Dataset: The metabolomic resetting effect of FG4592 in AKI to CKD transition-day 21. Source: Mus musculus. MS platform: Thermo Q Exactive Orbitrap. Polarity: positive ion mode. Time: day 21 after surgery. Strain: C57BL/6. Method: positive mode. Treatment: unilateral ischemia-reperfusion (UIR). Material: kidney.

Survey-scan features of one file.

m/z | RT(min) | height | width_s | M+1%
90.5 | 0.52 | 2.6e6 | 4 | -
109.0 | 0.52 | 2.1e6 | 5 | -
150.0 | 0.52 | 1.6e6 | 4 | -
174.1 | 0.52 | 1.4e6 | 5 | -
313.3 | 0.52 | 8.3e5 | 3 | -
164.0 | 0.52 | 7.4e5 | 4 | -
152.1 | 0.52 | 6.0e5 | 3 | -
179.0 | 0.52 | 4.9e5 | 4 | -
288.3 | 0.52 | 4.8e5 | 6 | -
133.0 | 0.52 | 4.4e5 | 4 | -
274.3 | 0.52 | 4.2e5 | 7 | -
114.0 | 0.52 | 4.0e5 | 4 | -
181.0 | 0.52 | 3.0e5 | 6 | -
205.1 | 0.56 | 2.8e6 | 14 | 8
90.1 | 0.56 | 2.4e6 | 28 | -
112.0 | 0.56 | 1.6e6 | 5 | -
157.0 | 0.56 | 1.6e6 | 5 | 18
190.1 | 0.56 | 1.1e6 | 8 | -
102.0 | 0.56 | 9.7e5 | 7 | -
99.0 | 0.56 | 6.3e5 | 15 | -
196.0 | 0.56 | 6.1e5 | 7 | -
179.0 | 0.56 | 5.1e5 | 7 | -
143.1 | 0.56 | 5.0e5 | 5 | -
167.0 | 0.56 | 3.7e5 | 17 | -
193.1 | 0.56 | 3.5e5 | 5 | -
123.0 | 0.56 | 3.0e5 | 5 | -
141.0 | 0.56 | 2.9e5 | 7 | -
198.0 | 0.56 | 2.3e5 | 11 | -
214.0 | 0.56 | 2.2e5 | 8 | -
200.0 | 0.58 | 3.6e6 | 11 | -
172.0 | 0.58 | 3.3e6 | 11 | 3
115.0 | 0.58 | 2.5e6 | 7 | -
83.1 | 0.58 | 1.5e6 | 7 | -
84.0 | 0.58 | 1.5e6 | 37 | -
126.1 | 0.58 | 9.9e5 | 8 | -
86.1 | 0.58 | 9.2e5 | 38 | -
90.1 | 0.58 | 8.8e5 | 42 | -
99.0 | 0.58 | 7.3e5 | 28 | -
86.1 | 0.58 | 7.2e5 | 41 | -
112.1 | 0.58 | 6.9e5 | 33 | -
111.0 | 0.58 | 6.0e5 | 8 | -
132.0 | 0.58 | 4.4e5 | 7 | -
228.0 | 0.58 | 4.1e5 | 13 | -
139.1 | 0.58 | 3.2e5 | 8 | -
122.1 | 0.58 | 2.9e5 | 7 | -
195.1 | 0.58 | 2.7e5 | 8 | -
204.1 | 0.58 | 2.4e5 | 10 | -
113.0 | 0.60 | 3.3e6 | 34 | -
144.1 | 0.60 | 2.7e6 | 14 | -
116.1 | 0.60 | 1.8e6 | 24 | 11
130.1 | 0.60 | 1.5e6 | 8 | -
136.1 | 0.60 | 1.2e6 | 6 | 17
190.1 | 0.60 | 9.3e5 | 13 | 16
98.1 | 0.60 | 5.1e5 | 33 | -
158.1 | 0.60 | 4.9e5 | 41 | -
125.1 | 0.60 | 4.6e5 | 13 | -
121.1 | 0.60 | 3.0e5 | 8 | -
194.1 | 0.60 | 2.3e5 | 13 | -
148.1 | 0.60 | 2.0e5 | 33 | -
167.1 | 0.63 | 9.3e5 | 7 | -
138.0 | 0.63 | 7.9e5 | 10 | -
158.1 | 0.63 | 5.9e5 | 7 | -
167.1 | 0.63 | 2.6e5 | 16 | -
221.1 | 0.63 | 2.5e5 | 10 | -
124.1 | 0.63 | 2.4e5 | 13 | -
128.1 | 0.65 | 2.7e6 | 19 | -
115.0 | 0.65 | 1.9e6 | 14 | -
143.0 | 0.65 | 1.7e6 | 20 | -
127.1 | 0.65 | 1.3e6 | 7 | -
122.1 | 0.65 | 3.2e5 | 43 | -
168.1 | 0.65 | 2.8e5 | 26 | -
162.0 | 0.65 | 2.8e5 | 14 | -
154.0 | 0.65 | 2.7e5 | 11 | -
143.1 | 0.65 | 2.7e5 | 11 | -
181.1 | 0.65 | 2.0e5 | 14 | -
159.0 | 0.68 | 3.8e6 | 37 | 14
171.1 | 0.68 | 2.4e6 | 11 | 11
129.1 | 0.68 | 1.6e6 | 7 | -
194.1 | 0.68 | 1.1e6 | 17 | 20
136.1 | 0.68 | 1.1e6 | 33 | -
123.1 | 0.68 | 1.0e6 | 6 | -
114.1 | 0.68 | 9.2e5 | 38 | -
166.1 | 0.68 | 8.7e5 | 25 | -
128.0 | 0.68 | 5.7e5 | 17 | -
155.1 | 0.68 | 4.0e5 | 17 | -
163.0 | 0.68 | 2.7e5 | 10 | -
134.1 | 0.68 | 2.3e5 | 17 | -
176.1 | 0.68 | 2.0e5 | 37 | -
181.1 | 0.68 | 2.0e5 | 34 | -
101.1 | 0.70 | 2.3e6 | 30 | -
131.0 | 0.70 | 8.0e5 | 38 | -
146.1 | 0.70 | 7.3e5 | 29 | -
180.1 | 0.70 | 2.3e5 | 20 | -
139.1 | 0.70 | 2.0e5 | 42 | -
158.1 | 0.72 | 6.1e5 | 26 | -
136.0 | 0.72 | 5.9e5 | 31 | -
123.0 | 0.72 | 4.2e5 | 20 | -
392.3 | 0.72 | 2.5e5 | 40 | -
436.3 | 0.72 | 2.1e5 | 36 | -
126.1 | 0.75 | 1.1e6 | 10 | -
140.1 | 0.75 | 4.9e5 | 17 | -
152.1 | 0.75 | 4.4e5 | 13 | -
163.0 | 0.75 | 3.5e5 | 12 | -
204.1 | 0.75 | 2.6e5 | 23 | -
115.1 | 0.75 | 2.3e5 | 19 | -
171.1 | 0.77 | 2.4e6 | 9 | -
177.0 | 0.77 | 1.3e6 | 36 | -
138.1 | 0.77 | 7.6e5 | 10 | -
147.0 | 0.77 | 7.2e5 | 39 | -
142.1 | 0.77 | 5.2e5 | 24 | -
224.1 | 0.77 | 4.6e5 | 7 | -
125.1 | 0.77 | 4.3e5 | 25 | -
154.1 | 0.77 | 4.0e5 | 31 | -
129.1 | 0.77 | 3.7e5 | 7 | -
169.1 | 0.77 | 3.4e5 | 22 | -
182.1 | 0.77 | 2.3e5 | 16 | -
217.2 | 0.77 | 2.2e5 | 16 | -
117.1 | 0.77 | 2.2e5 | 9 | -
137.0 | 0.80 | 2.0e6 | 10 | -
123.1 | 0.80 | 1.2e6 | 16 | -
144.1 | 0.80 | 1.2e6 | 13 | -
160.0 | 0.80 | 1.1e6 | 9 | 15
119.1 | 0.80 | 5.1e5 | 20 | -
237.2 | 0.80 | 4.8e5 | 20 | -
152.1 | 0.80 | 4.5e5 | 12 | -
99.1 | 0.80 | 4.4e5 | 25 | -
140.0 | 0.80 | 3.7e5 | 37 | -
137.1 | 0.80 | 3.6e5 | 9 | -
103.0 | 0.80 | 2.1e5 | 16 | -
193.0 | 0.82 | 5.2e5 | 34 | -
160.1 | 0.82 | 4.9e5 | 42 | -
140.1 | 0.82 | 4.8e5 | 24 | -
153.1 | 0.82 | 4.7e5 | 34 | 13
128.1 | 0.82 | 4.2e5 | 19 | -
180.1 | 0.82 | 4.0e5 | 33 | -
187.1 | 0.82 | 3.4e5 | 19 | -
185.1 | 0.82 | 2.6e5 | 23 | -
158.0 | 0.82 | 2.4e5 | 16 | -
205.1 | 0.85 | 3.0e6 | 22 | 13
155.0 | 0.85 | 1.3e6 | 6 | -
130.1 | 0.85 | 1.2e6 | 17 | -
138.1 | 0.85 | 6.8e5 | 7 | -
167.1 | 0.85 | 6.8e5 | 9 | -
126.0 | 0.85 | 2.5e5 | 19 | -
183.0 | 0.87 | 1.5e6 | 10 | -
143.0 | 0.87 | 1.5e6 | 10 | -
223.1 | 0.87 | 6.3e5 | 34 | -
119.1 | 0.87 | 4.9e5 | 10 | -
167.1 | 0.87 | 2.8e5 | 26 | -
211.1 | 0.87 | 2.5e5 | 18 | -
162.1 | 0.87 | 2.0e5 | 30 | -
199.2 | 0.89 | 1.0e6 | 34 | 14
155.0 | 0.89 | 1.0e6 | 9 | -
111.1 | 0.89 | 9.0e5 | 12 | -
156.0 | 0.89 | 5.6e5 | 30 | -
137.1 | 0.89 | 3.8e5 | 6 | -
102.1 | 0.92 | 2.0e6 | 16 | -
127.0 | 0.92 | 1.3e6 | 17 | -
199.2 | 0.92 | 7.2e5 | 35 | 20
138.1 | 0.92 | 6.6e5 | 6 | -
174.1 | 0.92 | 2.4e5 | 29 | -
132.1 | 0.94 | 2.4e6 | 19 | -
126.1 | 0.94 | 1.1e6 | 13 | -
115.0 | 0.94 | 1.0e6 | 10 | -
107.1 | 0.94 | 5.6e5 | 7 | -
167.1 | 0.94 | 4.8e5 | 14 | -
158.1 | 0.94 | 2.6e5 | 6 | -
118.1 | 0.97 | 4.2e6 | 9 | -
102.1 | 0.97 | 2.0e6 | 7 | -
144.1 | 0.97 | 1.1e6 | 7 | 13
391.3 | 0.97 | 8.8e5 | 39 | -
138.1 | 0.97 | 6.2e5 | 12 | -
170.1 | 0.97 | 2.5e5 | 9 | -
117.1 | 0.97 | 2.2e5 | 16 | -
301.1 | 0.99 | 9.3e5 | 38 | 20
129.1 | 0.99 | 6.2e5 | 19 | -
237.2 | 0.99 | 5.3e5 | 6 | -
107.1 | 0.99 | 4.3e5 | 6 | -
206.1 | 0.99 | 3.9e5 | 7 | -
145.0 | 1.01 | 4.0e6 | 10 | -
137.0 | 1.01 | 2.0e6 | 26 | -
124.0 | 1.01 | 1.0e6 | 37 | -
137.1 | 1.01 | 3.9e5 | 19 | -
99.0 | 1.01 | 3.8e5 | 13 | -
93.1 | 1.01 | 3.7e5 | 44 | -
163.0 | 1.01 | 3.2e5 | 27 | -
317.1 | 1.01 | 2.8e5 | 39 | -
143.0 | 1.04 | 1.4e6 | 7 | -
155.0 | 1.04 | 1.2e6 | 6 | -
126.1 | 1.04 | 1.0e6 | 16 | -
115.0 | 1.04 | 9.7e5 | 6 | -
221.1 | 1.04 | 3.4e5 | 6 | -
249.1 | 1.04 | 2.5e5 | 41 | -
146.2 | 1.07 | 1.5e6 | 6 | -
166.1 | 1.07 | 6.7e5 | 7 | -
174.1 | 1.07 | 4.0e5 | 10 | -
160.0 | 1.09 | 2.2e6 | 26 | -
132.0 | 1.09 | 1.3e6 | 33 | -
194.1 | 1.09 | 6.9e5 | 5 | -
107.1 | 1.09 | 4.7e5 | 9 | -
169.1 | 1.09 | 2.3e5 | 4 | -
140.0 | 1.09 | 2.1e5 | 36 | -
142.0 | 1.11 | 2.5e6 | 23 | -
183.0 | 1.11 | 2.4e6 | 8 | -
155.0 | 1.11 | 1.9e6 | 5 | -
115.0 | 1.11 | 7.9e5 | 6 | -
168.9 | 1.11 | 6.9e5 | 6 | -
145.6 | 1.11 | 4.4e5 | 5 | -
164.6 | 1.11 | 3.1e5 | 8 | -
139.0 | 1.11 | 2.7e5 | 16 | -
185.0 | 1.11 | 2.7e5 | 16 | -
160.2 | 1.13 | 3.8e5 | 6 | -
225.2 | 1.13 | 2.8e5 | 10 | -
94.5 | 1.15 | 4.0e6 | 5 | -
145.0 | 1.15 | 3.3e6 | 8 | 9
123.1 | 1.15 | 1.0e6 | 9 | -
308.2 | 1.15 | 8.4e5 | 6 | -
273.0 | 1.15 | 6.3e5 | 9 | -
248.0 | 1.15 | 3.7e5 | 7 | -
303.0 | 1.15 | 3.3e5 | 6 | -
281.1 | 1.15 | 2.8e5 | 20 | -
139.1 | 1.15 | 2.6e5 | 15 | -
170.0 | 1.17 | 3.6e6 | 6 | -
209.1 | 1.17 | 2.2e6 | 9 | -
81.5 | 1.17 | 1.9e6 | 4 | -
119.0 | 1.17 | 1.5e6 | 4 | -
103.0 | 1.17 | 1.3e6 | 4 | -
365.1 | 1.17 | 1.2e6 | 7 | -
304.1 | 1.17 | 7.8e5 | 7 | -
101.0 | 1.17 | 7.7e5 | 6 | -
139.0 | 1.17 | 6.2e5 | 8 | -
231.0 | 1.17 | 5.7e5 | 7 | -
204.1 | 1.17 | 4.8e5 | 8 | -
312.0 | 1.17 | 4.4e5 | 4 | -
115.0 | 1.17 | 4.2e5 | 8 | -
160.0 | 1.17 | 4.1e5 | 6 | -
193.1 | 1.17 | 3.6e5 | 6 | -
326.1 | 1.17 | 2.5e5 | 9 | -
174.0 | 1.19 | 4.3e6 | 7 | 10
235.0 | 1.19 | 4.1e6 | 6 | -
98.0 | 1.19 | 4.0e6 | 6 | 10
201.0 | 1.19 | 3.4e6 | 7 | 16
217.0 | 1.19 | 3.3e6 | 6 | 15
133.0 | 1.19 | 3.3e6 | 7 | 12
281.0 | 1.19 | 2.4e6 | 6 | -
424.0 | 1.19 | 2.3e6 | 5 | 44
162.0 | 1.19 | 2.2e6 | 6 | -
287.0 | 1.19 | 2.1e6 | 5 | -
88.0 | 1.19 | 2.1e6 | 6 | -
400.9 | 1.19 | 1.9e6 | 5 | -
225.0 | 1.19 | 1.8e6 | 5 | -
185.0 | 1.19 | 1.7e6 | 5 | -
119.0 | 1.19 | 1.7e6 | 4 | -
83.0 | 1.19 | 1.6e6 | 6 | -
147.0 | 1.19 | 1.5e6 | 6 | -
246.0 | 1.19 | 1.5e6 | 5 | -
310.0 | 1.19 | 1.5e6 | 5 | -
347.1 | 1.19 | 1.3e6 | 7 | 23
197.0 | 1.19 | 1.3e6 | 7 | 9
147.0 | 1.19 | 1.2e6 | 9 | -
260.0 | 1.19 | 1.1e6 | 5 | -
426.0 | 1.19 | 1.1e6 | 5 | -
401.9 | 1.19 | 1.0e6 | 5 | -
170.0 | 1.19 | 9.8e5 | 6 | -
193.1 | 1.19 | 9.6e5 | 4 | -
214.0 | 1.19 | 8.5e5 | 5 | -
402.9 | 1.19 | 8.5e5 | 5 | -
328.0 | 1.19 | 8.4e5 | 9 | -
164.0 | 1.19 | 8.0e5 | 5 | -
288.0 | 1.19 | 8.0e5 | 5 | -
114.6 | 1.19 | 7.9e5 | 6 | -
202.0 | 1.19 | 7.6e5 | 5 | -
289.0 | 1.19 | 7.2e5 | 5 | -
92.0 | 1.19 | 7.2e5 | 5 | -
149.6 | 1.19 | 7.0e5 | 5 | -
122.5 | 1.19 | 7.0e5 | 8 | -
92.5 | 1.19 | 6.8e5 | 5 | -
198.9 | 1.19 | 6.4e5 | 5 | -
89.5 | 1.19 | 6.3e5 | 4 | -
303.2 | 1.19 | 5.9e5 | 4 | -
184.0 | 1.19 | 5.9e5 | 5 | -
306.0 | 1.19 | 5.6e5 | 5 | -
366.1 | 1.19 | 5.2e5 | 5 | -
187.1 | 1.19 | 4.8e5 | 5 | -
333.0 | 1.19 | 4.6e5 | 8 | -
170.0 | 1.19 | 4.5e5 | 7 | -
300.0 | 1.19 | 4.4e5 | 5 | -
283.0 | 1.19 | 4.3e5 | 6 | -
279.1 | 1.19 | 2.6e5 | 17 | -
183.1 | 1.19 | 2.3e5 | 9 | -
183.1 | 1.19 | 2.2e5 | 17 | -
103.0 | 1.22 | 4.2e6 | 6 | -
170.0 | 1.22 | 3.3e6 | 5 | -
191.1 | 1.22 | 3.2e6 | 6 | -
209.1 | 1.22 | 2.7e6 | 6 | -
186.1 | 1.22 | 2.6e6 | 5 | 14
121.0 | 1.22 | 2.6e6 | 6 | -
106.0 | 1.22 | 2.6e6 | 5 | -
85.0 | 1.22 | 2.6e6 | 6 | -
142.1 | 1.22 | 2.3e6 | 7 | -
205.1 | 1.22 | 2.0e6 | 10 | -
103.0 | 1.22 | 1.8e6 | 5 | -
91.0 | 1.22 | 1.5e6 | 8 | -
139.0 | 1.22 | 1.5e6 | 6 | -
116.0 | 1.22 | 1.5e6 | 6 | -
104.1 | 1.22 | 1.4e6 | 10 | -
183.0 | 1.22 | 1.3e6 | 8 | 20
127.1 | 1.22 | 1.3e6 | 9 | -
192.1 | 1.22 | 1.1e6 | 5 | -
142.0 | 1.22 | 8.4e5 | 7 | -
136.1 | 1.22 | 8.4e5 | 14 | -
150.0 | 1.22 | 7.5e5 | 8 | -
168.0 | 1.22 | 7.2e5 | 6 | -
161.0 | 1.22 | 7.1e5 | 7 | -
92.5 | 1.22 | 6.6e5 | 5 | -
237.0 | 1.22 | 6.4e5 | 9 | -
102.5 | 1.22 | 6.2e5 | 4 | -
237.2 | 1.22 | 5.6e5 | 9 | -
439.9 | 1.22 | 5.4e5 | 5 | -
388.2 | 1.22 | 5.2e5 | 7 | -
115.0 | 1.22 | 5.0e5 | 7 | -
119.5 | 1.22 | 5.0e5 | 5 | -
208.0 | 1.22 | 5.0e5 | 5 | -
127.0 | 1.22 | 4.7e5 | 8 | -
111.5 | 1.22 | 4.6e5 | 8 | -
262.0 | 1.22 | 4.4e5 | 5 | -
331.0 | 1.22 | 4.1e5 | 6 | -
136.1 | 1.22 | 3.8e5 | 8 | -
283.9 | 1.22 | 2.6e5 | 6 | -
338.0 | 1.22 | 2.1e5 | 5 | -
199.2 | 1.24 | 8.4e5 | 8 | -
298.2 | 1.24 | 7.0e5 | 8 | -
107.1 | 1.24 | 5.0e5 | 5 | -
168.0 | 1.24 | 4.9e5 | 6 | -
161.1 | 1.24 | 4.4e5 | 7 | -
136.0 | 1.24 | 4.3e5 | 12 | -
304.9 | 1.24 | 3.5e5 | 13 | -
195.0 | 1.24 | 3.0e5 | 26 | -
109.1 | 1.24 | 2.4e5 | 22 | -
132.1 | 1.26 | 1.9e6 | 5 | -
215.1 | 1.26 | 1.8e6 | 4 | -
114.0 | 1.26 | 1.8e6 | 6 | -
124.0 | 1.26 | 1.7e6 | 5 | -
137.0 | 1.26 | 1.6e6 | 4 | -
137.6 | 1.26 | 1.5e6 | 8 | -
150.0 | 1.26 | 1.4e6 | 5 | -
215.1 | 1.26 | 1.1e6 | 7 | -
201.1 | 1.26 | 7.9e5 | 4 | -
147.1 | 1.26 | 5.2e5 | 5 | -
138.1 | 1.26 | 4.6e5 | 5 | -
138.1 | 1.26 | 4.4e5 | 17 | -
99.0 | 1.26 | 3.5e5 | 9 | -
93.1 | 1.26 | 3.0e5 | 7 | -
115.1 | 1.28 | 3.8e6 | 4 | -
163.1 | 1.28 | 3.8e6 | 5 | -
129.1 | 1.28 | 3.6e6 | 5 | -
325.2 | 1.28 | 2.9e6 | 5 | -
84.1 | 1.28 | 2.7e6 | 5 | -
314.1 | 1.28 | 1.8e6 | 4 | -
101.1 | 1.28 | 1.8e6 | 12 | -
132.1 | 1.28 | 1.8e6 | 13 | -
134.1 | 1.28 | 1.4e6 | 12 | -
113.0 | 1.28 | 1.3e6 | 5 | -
148.1 | 1.28 | 1.3e6 | 5 | -
161.1 | 1.28 | 1.2e6 | 4 | -
231.1 | 1.28 | 7.2e5 | 4 | -
120.1 | 1.28 | 5.0e5 | 5 | -
224.1 | 1.28 | 4.8e5 | 5 | -
215.1 | 1.28 | 4.5e5 | 4 | -
159.0 | 1.30 | 4.2e6 | 6 | -
155.1 | 1.30 | 3.1e6 | 6 | -
115.1 | 1.30 | 1.0e6 | 8 | -
140.1 | 1.30 | 6.8e5 | 7 | -
353.1 | 1.30 | 6.2e5 | 6 | -
443.0 | 1.30 | 4.6e5 | 8 | -
345.1 | 1.30 | 3.8e5 | 17 | -
185.1 | 1.30 | 2.2e5 | 5 | -
310.9 | 1.33 | 4.1e6 | 4 | -
107.0 | 1.33 | 3.8e6 | 8 | -
177.1 | 1.33 | 3.8e6 | 6 | -
200.0 | 1.33 | 2.6e6 | 8 | -
189.2 | 1.33 | 2.4e6 | 6 | -
313.0 | 1.33 | 1.5e6 | 7 | -
275.0 | 1.33 | 1.2e6 | 6 | -
131.1 | 1.33 | 1.2e6 | 8 | -
463.0 | 1.33 | 1.2e6 | 6 | -
223.0 | 1.33 | 9.8e5 | 6 | -
249.1 | 1.33 | 8.3e5 | 8 | -
205.1 | 1.33 | 5.1e5 | 7 | -
342.2 | 1.33 | 3.6e5 | 8 | -
404.1 | 1.33 | 2.5e5 | 11 | -
362.9 | 1.35 | 3.9e6 | 9 | -
514.9 | 1.35 | 3.5e6 | 6 | -
478.8 | 1.35 | 3.2e6 | 4 | -
244.9 | 1.35 | 2.9e6 | 6 | -
216.0 | 1.35 | 2.7e6 | 6 | -
318.1 | 1.35 | 2.3e6 | 8 | 35
178.1 | 1.35 | 2.1e6 | 8 | -
228.0 | 1.35 | 1.1e6 | 7 | -
412.9 | 1.35 | 1.1e6 | 6 | -
